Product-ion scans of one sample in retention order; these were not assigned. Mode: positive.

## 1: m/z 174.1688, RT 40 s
156.138[100], 157.145[29], 174.172[21], 85.064[13], 150.015[13], 89.108[8], 114.091[8], 132.003[8], 84.959[8], 139.117[7], 151.011[7], 130.006[7], 168.975[7], 156.965[6], 84.081[5], 98.989[5], 126.989[5]

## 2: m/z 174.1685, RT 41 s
156.138[100], 157.141[20], 85.064[10], 150.018[6], 174.166[6], 85.963[4], 116.976[3], 132.868[3], 114.093[3], 115.077[3], 151.012[3], 154.936[3]

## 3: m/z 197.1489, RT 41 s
95.060[100], 112.085[34], 178.140[17], 166.132[10], 133.054[9], 106.990[9], 113.088[8], 179.142[8], 173.944[8], 154.951[8], 169.071[7], 169.050[7], 85.062[7], 150.052[7], 86.066[7], 140.082[7], 172.952[7], 142.056[5], 156.963[5], 171.102[5], 150.949[5], 174.966[5]

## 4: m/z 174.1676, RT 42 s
156.138[100], 174.168[14], 85.064[13], 114.091[5], 157.143[5], 141.035[5], 131.114[4], 156.109[4], 87.043[4], 147.025[4], 165.988[3], 165.011[3], 84.963[3], 128.019[3]

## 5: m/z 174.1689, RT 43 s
156.139[100], 174.169[25], 157.141[19], 85.064[15], 150.015[10], 134.017[7], 84.076[6], 158.959[5], 106.991[5], 156.049[5], 89.110[4], 149.992[4], 150.046[4], 137.002[4], 88.013[4], 153.128[4], 84.957[4], 102.088[3], 127.985[3], 136.931[3], 153.031[3]

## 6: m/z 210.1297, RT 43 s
210.132[100], 201.128[26], 135.079[24], 195.118[24], 95.059[17], 201.000[17], 155.117[16], 149.059[15]

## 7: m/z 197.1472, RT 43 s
112.086[100], 95.060[90], 178.134[38], 197.148[30], 174.971[7], 96.064[6], 116.142[4], 161.091[4], 181.070[4], 188.925[4], 190.924[4], 97.065[3], 193.109[3], 96.049[3]

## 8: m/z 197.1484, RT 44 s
95.060[100], 197.149[60], 112.087[59], 178.134[34], 113.085[6], 175.020[4], 179.142[4], 96.064[4], 85.063[4], 108.027[3], 83.061[3], 124.999[3], 175.962[3], 179.022[3], 134.908[3], 158.004[3]

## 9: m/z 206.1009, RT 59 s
188.072[100], 146.061[51], 118.066[21], 189.073[19], 144.080[18], 190.075[8], 181.951[7], 170.067[6], 197.011[6], 142.063[5], 132.079[5], 206.105[5], 119.066[5], 146.018[5], 118.085[4], 165.091[4], 140.025[3], 147.062[3], 174.986[3], 143.073[3]

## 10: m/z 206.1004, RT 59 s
188.071[100], 146.062[38], 144.083[11], 118.065[10], 132.083[9], 170.061[8], 159.094[7], 206.102[7], 143.078[7], 105.034[6], 103.041[5], 164.029[5], 160.076[5], 197.008[5], 145.876[5], 166.091[5], 147.066[4], 117.058[4], 130.069[4], 119.068[4], 144.051[4], 145.079[4]

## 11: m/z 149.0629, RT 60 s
149.061[100], 105.031[15], 122.019[12], 128.028[10], 132.000[7], 119.018[5], 95.061[4], 130.965[4]

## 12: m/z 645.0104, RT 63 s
645.011[100], 432.986[90], 532.003[84], 426.928[76], 125.028[60], 455.846[60], 454.412[58], 364.876[54], 337.116[52], 450.881[50], 80.945[48], 282.888[46], 291.042[46], 374.819[42], 422.398[42], 315.123[36], 446.023[34], 454.872[34], 547.947[34], 439.041[32], 602.977[32]

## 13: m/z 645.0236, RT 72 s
416.909[100], 490.853[95], 402.375[92], 478.816[87], 635.365[82], 480.930[74], 550.841[72], 446.978[69], 574.225[67], 618.781[67], 298.950[62], 498.540[62], 458.210[59], 570.713[59], 214.924[56], 457.341[54], 533.553[51], 551.463[51], 405.256[49], 420.969[49], 592.340[49], 347.218[46]

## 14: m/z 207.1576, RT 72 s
190.124[100], 105.033[23], 147.085[20], 179.053[18], 140.917[14], 148.082[14], 165.129[14], 197.013[14], 191.129[13]

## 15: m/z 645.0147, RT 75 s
645.011[100], 337.102[36], 523.078[24], 154.945[20], 468.961[18], 443.977[17], 482.548[17], 618.685[17], 346.879[16], 525.604[16], 642.294[15], 337.201[15], 413.498[15], 421.224[15], 482.020[15], 573.619[15], 276.886[14], 406.986[14], 179.004[13], 332.931[13], 587.333[13], 129.148[13]

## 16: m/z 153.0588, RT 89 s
107.049[100], 123.028[10], 153.056[7], 90.096[6], 135.046[6], 138.014[5], 97.990[5], 86.060[5], 109.050[4], 113.961[4], 116.999[3], 138.961[3]

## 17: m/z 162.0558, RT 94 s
162.057[100], 134.059[14], 144.047[13], 139.985[10], 140.001[8], 115.013[7], 139.013[7], 116.048[5], 136.007[5], 151.072[5]

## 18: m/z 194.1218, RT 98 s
194.118[100], 135.045[34], 162.049[13], 82.934[10], 175.064[10], 182.031[10], 183.050[10], 131.955[9], 175.149[8], 190.955[8], 144.044[8], 113.079[8], 192.006[8], 171.953[7], 108.917[7], 179.003[7], 133.066[6], 188.970[6], 170.987[6], 188.924[6], 110.974[5], 142.982[5]

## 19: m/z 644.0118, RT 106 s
644.008[100], 452.493[13], 407.166[11], 641.467[11], 482.512[10], 573.623[10], 259.162[9], 284.033[9], 394.368[9], 243.156[9], 462.069[9], 269.056[9], 311.124[9], 351.028[9], 488.740[9], 552.710[9], 238.939[8], 316.107[7], 458.729[7], 459.879[7], 520.199[7], 376.008[7]

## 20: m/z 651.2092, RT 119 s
337.106[100], 338.107[31], 410.972[13], 450.452[12], 342.860[12], 348.686[11], 316.934[10], 353.001[10], 263.973[10], 149.047[10], 513.493[10], 620.094[9], 337.067[9], 420.171[9], 345.994[9], 455.773[9], 564.445[8], 79.074[7], 432.898[7], 437.941[7], 511.561[7], 598.434[7]

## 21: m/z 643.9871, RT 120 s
311.956[100], 523.809[92], 622.026[86], 163.073[81], 327.077[76], 347.927[76], 228.912[68], 253.064[65], 266.907[65], 416.979[62], 421.020[62], 537.912[62], 641.494[62], 229.906[59], 459.874[59], 483.059[59], 604.043[59], 488.088[57], 548.769[57], 559.471[57], 641.012[57], 373.326[54]

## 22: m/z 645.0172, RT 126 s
645.008[100], 408.068[98], 458.915[81], 519.969[79], 223.046[74], 640.444[72], 371.173[67], 313.168[65], 412.416[65], 609.314[65], 472.836[63], 397.806[60], 331.946[58], 488.366[58], 537.936[56], 643.337[56], 370.196[53], 454.008[53], 517.189[53], 598.917[53], 641.181[53], 130.064[51]

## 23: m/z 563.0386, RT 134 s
293.014[100], 271.034[18], 294.102[13], 256.972[12], 259.084[10], 523.967[9], 237.867[9], 450.505[9], 519.987[9], 345.323[8], 445.987[8], 553.895[8], 242.159[8], 302.175[8], 442.041[8], 345.968[8], 334.025[7], 454.905[7], 527.152[7], 203.105[7], 225.081[7], 499.019[7]

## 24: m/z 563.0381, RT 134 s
293.017[100], 271.031[22], 294.021[18], 295.009[17], 311.024[15], 416.964[11], 348.988[10], 363.019[9], 398.965[9], 386.916[9], 313.022[9], 340.203[9], 425.515[9], 338.040[8], 342.025[8], 380.922[8], 82.941[8], 319.002[8], 520.074[8], 108.044[8], 126.058[8], 150.026[8]

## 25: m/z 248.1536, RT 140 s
225.091[100], 248.154[50], 229.201[43], 155.116[33], 129.140[21], 226.099[17], 210.066[15], 177.010[15], 131.045[14], 105.043[14], 228.025[12], 175.045[12], 205.011[12], 190.100[11], 185.098[10], 213.133[10], 228.060[10], 131.000[9], 240.137[9], 119.046[9], 183.060[9], 191.026[9]

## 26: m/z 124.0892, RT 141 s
124.087[100], 84.959[8], 99.948[8], 83.058[7]

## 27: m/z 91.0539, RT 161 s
91.054[100], 88.023[5]

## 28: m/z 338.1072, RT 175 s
338.112[100], 164.069[75], 182.081[67], 136.075[34], 124.078[28], 165.074[22], 86.093[19], 183.083[17], 254.044[14], 229.120[14], 268.065[14], 270.091[14], 302.063[14], 319.057[13], 163.073[13], 192.952[13], 314.037[13], 179.057[12], 154.086[12], 159.011[12], 122.071[11], 127.048[10]

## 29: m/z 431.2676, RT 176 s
431.267[100], 307.195[33], 287.114[16], 413.300[16], 308.194[14], 248.161[13], 165.097[13], 124.091[12], 148.047[11], 207.117[11], 166.083[10], 227.989[10], 359.998[10], 255.178[9], 86.102[9], 177.016[9], 187.127[9], 194.102[9], 247.153[9], 338.881[9], 159.089[8], 220.018[8]

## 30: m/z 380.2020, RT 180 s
303.171[100], 180.104[93], 304.176[18], 124.073[12], 305.181[9], 378.174[8], 136.085[6], 301.161[6], 308.042[5], 226.938[5], 275.121[5], 133.977[5], 213.138[5], 279.008[5], 315.032[5], 380.200[5], 280.004[5], 304.049[5], 179.014[4], 281.017[4], 323.183[4], 216.096[4]

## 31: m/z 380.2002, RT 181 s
180.103[100], 303.172[90], 124.077[13], 181.108[9], 255.117[6], 183.151[5], 365.151[5], 213.075[5], 337.997[5], 342.130[5], 190.084[4], 304.157[4], 250.041[4], 111.055[4], 134.099[4], 155.110[4], 254.118[4], 257.042[4], 337.209[4], 127.037[4], 200.180[3], 221.126[3]

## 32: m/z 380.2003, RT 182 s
180.102[100], 303.172[96], 124.080[23], 304.176[17], 181.105[14], 380.201[7], 254.106[6], 210.056[5], 183.148[4], 340.948[4], 202.008[4], 205.077[4], 99.990[4], 136.117[4], 257.128[4], 162.094[3], 144.076[3], 154.035[3], 195.159[3], 160.003[3], 161.102[3], 179.099[3]

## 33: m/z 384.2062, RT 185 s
260.128[100], 303.174[20], 259.132[18], 201.118[18], 261.127[16], 331.225[13], 341.952[12], 342.153[12], 215.127[11], 216.102[11], 89.061[10], 170.088[10], 365.182[10], 211.086[9], 135.085[9], 84.083[8], 179.079[8], 181.110[8], 184.043[8], 209.985[8], 296.101[8], 129.101[7]

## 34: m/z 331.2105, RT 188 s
331.209[100], 149.059[26], 329.192[15], 169.037[4], 329.150[4], 171.005[4], 277.123[4], 237.158[4], 109.101[3], 150.066[3], 171.119[3], 215.022[3], 255.056[3], 244.148[3], 173.062[3], 266.258[3], 308.920[3], 245.947[3], 177.017[3], 105.019[2], 213.076[2], 196.113[2]

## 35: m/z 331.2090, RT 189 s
331.210[100], 149.062[19], 329.200[6], 329.253[5], 228.137[5], 199.079[4], 238.974[4], 273.016[3], 309.982[3], 313.195[3], 268.170[3], 259.039[3], 105.033[3], 186.991[3], 195.017[3], 299.031[3], 121.078[3], 164.991[3], 264.970[3], 159.057[3], 225.040[3], 217.106[3]

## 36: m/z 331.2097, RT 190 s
331.209[100], 149.062[27], 329.194[10], 208.134[4], 216.999[4], 239.978[3], 316.200[3], 271.160[3], 107.014[3], 184.081[3], 329.296[2], 189.055[2], 247.087[2], 99.043[2], 207.954[2], 157.116[2], 263.059[2], 84.081[2], 167.116[2], 311.997[2], 210.922[2], 249.074[2]

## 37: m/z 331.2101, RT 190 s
331.210[100], 149.060[28], 329.192[9], 329.155[6], 169.099[3], 181.076[3], 262.148[3], 301.977[2], 313.048[2], 216.103[2], 169.077[2], 246.097[2], 203.084[2], 236.954[2], 203.057[2], 223.976[2], 258.939[2], 197.026[2], 105.032[2], 150.065[2], 155.125[2], 85.103[2]

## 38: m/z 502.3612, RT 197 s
502.366[100], 448.332[20], 484.360[14], 333.162[12], 500.289[12], 437.297[11], 500.359[11], 495.691[11], 172.988[11], 343.230[10], 212.058[10], 259.991[10], 200.142[9], 356.958[9], 380.249[9], 351.990[9], 366.901[9], 440.281[9], 500.216[9], 189.090[9], 432.955[9], 449.137[9]

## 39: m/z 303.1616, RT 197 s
180.102[100], 181.105[29], 124.074[13], 285.130[8], 138.090[5], 76.987[5], 242.154[4], 241.076[4], 272.125[4], 298.925[4], 273.162[4], 118.074[4], 282.313[4], 241.103[3], 241.048[3], 243.225[3], 257.120[3], 211.061[3], 249.019[3]

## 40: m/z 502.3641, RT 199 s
502.363[100], 466.334[19], 484.352[16], 448.336[15], 152.089[14], 500.388[13], 485.357[12], 126.023[12], 264.191[11], 288.920[11], 389.250[11], 467.377[11], 308.022[11], 234.016[10], 305.153[9], 482.338[9], 252.065[9], 300.876[9], 131.030[9], 228.965[9], 229.158[9], 500.260[9]

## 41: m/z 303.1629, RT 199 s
180.104[100], 124.076[17], 257.128[12], 181.105[10], 113.061[9], 176.036[6], 271.073[6], 285.113[5], 292.088[5], 268.082[5], 113.042[5], 187.093[5], 200.099[5], 286.138[5], 171.122[5], 219.122[5], 231.147[5], 119.996[4], 138.093[4], 148.087[4], 188.998[4], 240.105[4]

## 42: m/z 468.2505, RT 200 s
468.251[100], 344.177[74], 285.163[59], 343.175[28], 372.189[16], 211.125[16], 345.175[15], 329.148[14], 162.072[13], 206.089[12], 451.962[12], 325.186[11], 198.115[11], 346.175[10], 379.129[10], 439.229[10], 449.231[10], 168.108[10], 286.165[9], 233.126[9], 258.033[9], 210.122[8]

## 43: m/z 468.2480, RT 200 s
468.250[100], 344.173[80], 285.162[31], 343.168[23], 211.125[15], 405.912[11], 345.173[11], 270.136[10], 359.049[9], 239.155[9], 226.142[8], 466.385[8], 152.092[8], 179.097[7], 380.981[7], 421.120[7], 95.060[7], 253.182[7], 210.122[7], 284.062[7], 271.145[6], 375.661[6]

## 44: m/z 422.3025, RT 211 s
422.302[100], 180.103[25], 180.075[18], 357.233[16], 112.085[14], 281.222[11], 402.242[11], 293.120[11], 303.172[11], 356.139[10], 107.088[10], 389.291[9], 400.937[9], 136.080[9], 187.078[9], 217.138[9], 411.999[9], 304.170[9], 285.064[8], 350.939[8], 159.004[8], 161.013[8]

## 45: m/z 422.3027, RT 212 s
422.300[100], 303.179[19], 95.059[14], 112.088[13], 180.994[13], 176.017[11], 180.100[11], 217.192[11], 320.674[10], 164.061[10], 279.871[9], 291.083[9], 154.012[9], 337.216[9], 337.165[9], 364.941[9], 409.753[9], 112.070[8], 204.083[8], 116.995[8], 173.113[8], 182.028[8]

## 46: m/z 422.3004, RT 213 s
422.302[100], 180.104[17], 303.168[11], 386.900[10], 343.164[9], 420.205[8], 361.044[8], 341.157[7], 281.996[7], 297.092[7], 366.175[7], 407.288[7], 186.998[6], 284.884[6], 368.258[6], 369.218[6], 112.086[6], 320.092[6], 95.088[6], 162.983[6], 378.339[6], 98.094[6]

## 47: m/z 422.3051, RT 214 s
422.303[100], 303.167[13], 198.018[7], 393.825[7], 420.283[7], 368.336[6], 208.127[6], 335.919[6], 371.266[6], 295.124[6], 326.199[6], 97.024[5], 210.109[5], 239.147[5], 140.119[5], 305.984[5], 335.196[5], 393.267[5], 112.082[5], 149.068[5], 328.259[5], 380.788[5]

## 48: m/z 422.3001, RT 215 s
422.303[100], 180.102[12], 109.102[9], 304.155[8], 293.221[8], 330.009[8], 267.953[7], 303.143[6], 403.733[6], 303.096[6], 344.265[6], 99.116[6], 114.068[6], 172.089[6], 249.046[6], 269.195[6], 395.984[6], 124.010[5], 279.014[5], 355.366[5], 393.289[5], 303.172[5]

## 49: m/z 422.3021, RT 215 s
422.300[100], 112.088[11], 406.224[10], 180.098[10], 303.175[9], 95.062[8], 159.008[7], 119.083[6], 238.203[6], 378.158[6], 241.936[6], 384.257[6], 420.046[6], 420.444[6], 149.007[5], 236.097[5], 336.084[5], 346.955[5], 148.051[5], 193.173[5], 220.020[5], 299.108[5]

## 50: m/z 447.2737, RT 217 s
447.269[100], 335.203[11], 445.147[10], 154.022[9], 268.110[9], 320.192[9], 129.066[7], 263.089[7], 138.052[7], 299.135[7], 431.127[7], 147.116[7], 202.090[7], 242.020[7], 422.050[7], 146.109[7], 274.163[7], 208.109[6], 218.075[6], 226.023[6], 243.093[6], 361.681[6]

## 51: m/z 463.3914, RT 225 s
463.387[100], 447.355[15], 187.141[14], 236.094[12], 446.358[12], 199.024[11], 343.038[11], 95.086[10], 422.316[10], 424.258[10], 401.722[10], 301.157[10], 409.020[10], 415.984[10], 369.247[10], 149.128[9], 245.125[9], 292.123[9], 294.096[9], 209.136[9], 135.120[9], 155.088[9]

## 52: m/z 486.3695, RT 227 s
486.371[100], 468.360[9], 484.364[6], 112.088[6], 484.321[4], 95.062[4], 160.133[4], 469.219[3], 299.273[3], 99.987[3], 429.266[3], 225.137[3], 441.513[3], 337.269[2], 433.237[2], 363.181[2], 277.948[2], 198.116[2], 475.740[2], 83.062[2], 451.295[2], 148.000[2]

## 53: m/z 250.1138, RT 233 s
250.115[100], 182.051[61], 183.050[15], 156.088[10], 165.027[9], 194.049[9], 151.973[7], 197.025[7], 152.081[6], 197.165[6], 241.126[6], 126.094[6], 152.058[5], 183.021[5], 231.732[5], 227.034[5], 153.058[5], 155.084[5], 105.034[4], 206.172[4], 192.074[4], 214.009[4]

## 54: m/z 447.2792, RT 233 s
371.944[100], 430.317[97], 360.235[92], 441.177[92], 381.159[87], 134.107[82], 308.909[82], 259.136[79], 345.141[79], 259.071[76], 331.985[76], 387.175[76], 392.970[76], 192.983[74], 203.082[71], 221.014[71], 261.164[71], 423.943[71], 445.357[71], 205.111[68], 247.103[68], 302.165[68]

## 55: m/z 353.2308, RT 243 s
353.228[100], 133.099[14], 343.210[14], 81.069[14], 279.110[13], 324.196[13], 319.115[13], 95.088[12], 232.096[12], 338.005[12], 183.119[11], 229.045[11], 161.996[11], 331.218[11], 193.048[10], 319.032[10], 105.065[10], 255.076[10], 335.230[10], 344.176[10], 93.070[10], 147.117[10]

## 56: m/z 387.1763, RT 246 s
387.173[100], 343.111[35], 344.113[18], 166.092[8], 335.236[7], 143.087[7], 371.264[7], 131.084[5], 184.015[5], 199.152[5], 229.011[5], 119.085[5], 289.145[5], 180.112[5], 226.153[5], 323.676[5], 343.282[4], 140.069[4], 176.119[4], 327.149[4], 83.014[4], 168.088[4]

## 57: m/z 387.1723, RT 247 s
387.170[100], 343.106[40], 344.106[13], 166.091[6], 299.129[5], 99.044[5], 329.102[5], 335.230[4], 196.105[4], 202.096[4], 258.088[4], 314.092[4], 316.099[4], 125.085[3], 212.169[3], 330.111[3], 346.939[3], 353.234[3], 359.140[3], 134.098[3], 294.133[3], 318.183[3]

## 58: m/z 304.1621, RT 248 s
148.077[100], 244.153[48], 243.149[47], 273.156[26], 181.107[26], 215.121[24], 227.124[22], 149.081[22], 113.058[21], 260.169[19], 166.094[18], 230.151[17], 222.975[15], 97.065[14], 200.938[13], 286.131[13], 215.158[12], 273.965[12], 285.165[12], 187.008[12], 203.134[12], 220.133[12]

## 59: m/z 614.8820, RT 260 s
89.059[100], 133.086[83], 177.115[75], 124.079[56], 80.054[45], 221.139[42], 199.129[39], 175.097[33], 235.795[27], 102.066[24], 131.066[24], 87.047[23], 243.147[22], 146.092[22], 188.105[21], 167.103[19], 199.102[19], 144.077[18], 613.195[18], 190.119[17], 341.348[15], 575.641[15]

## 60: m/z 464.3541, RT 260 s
464.358[100], 462.343[16], 168.117[15], 447.322[15], 367.253[11], 408.323[11], 359.248[10], 141.030[9], 307.243[9], 206.119[9], 197.110[8], 458.759[8], 182.039[8], 399.172[8], 411.291[8], 448.306[8], 246.234[8], 331.201[8], 400.247[8], 89.058[7], 228.032[7], 339.122[7]

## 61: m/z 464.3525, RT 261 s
464.350[100], 343.221[11], 447.321[10], 113.031[8], 403.122[8], 436.897[7], 279.231[7], 408.325[7], 197.102[7], 203.117[7], 393.286[7], 462.262[7], 101.070[6], 89.058[6], 95.058[6], 116.081[6], 303.150[6], 391.294[6], 396.252[6], 421.055[6], 224.071[6], 237.104[6]

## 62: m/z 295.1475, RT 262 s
295.149[100], 245.141[13], 235.121[11], 130.066[10], 277.139[10], 187.014[8], 182.090[8], 180.039[7], 244.171[7], 95.062[7], 137.135[7], 238.148[7], 269.195[7], 156.933[7], 221.113[7], 237.134[7], 252.049[7], 109.063[6], 131.085[6], 162.113[6], 194.975[6], 234.113[6]

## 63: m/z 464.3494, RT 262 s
464.349[100], 168.116[22], 391.307[15], 240.145[12], 280.278[11], 291.178[11], 462.333[11], 418.323[10], 362.258[10], 91.068[10], 279.171[9], 334.072[9], 138.092[9], 289.141[9], 413.210[9], 286.053[8], 462.178[8], 109.100[8], 242.994[8], 345.137[8], 347.124[8], 405.248[8]

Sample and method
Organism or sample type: Homo sapiens
Mass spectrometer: impact
Material: feces
Extract: ethanol-water (9:1)
Method: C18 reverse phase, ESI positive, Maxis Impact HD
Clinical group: healthy
Time: day 2
Study: Malawi Legume Study
Keywords: Stool, metabolomics
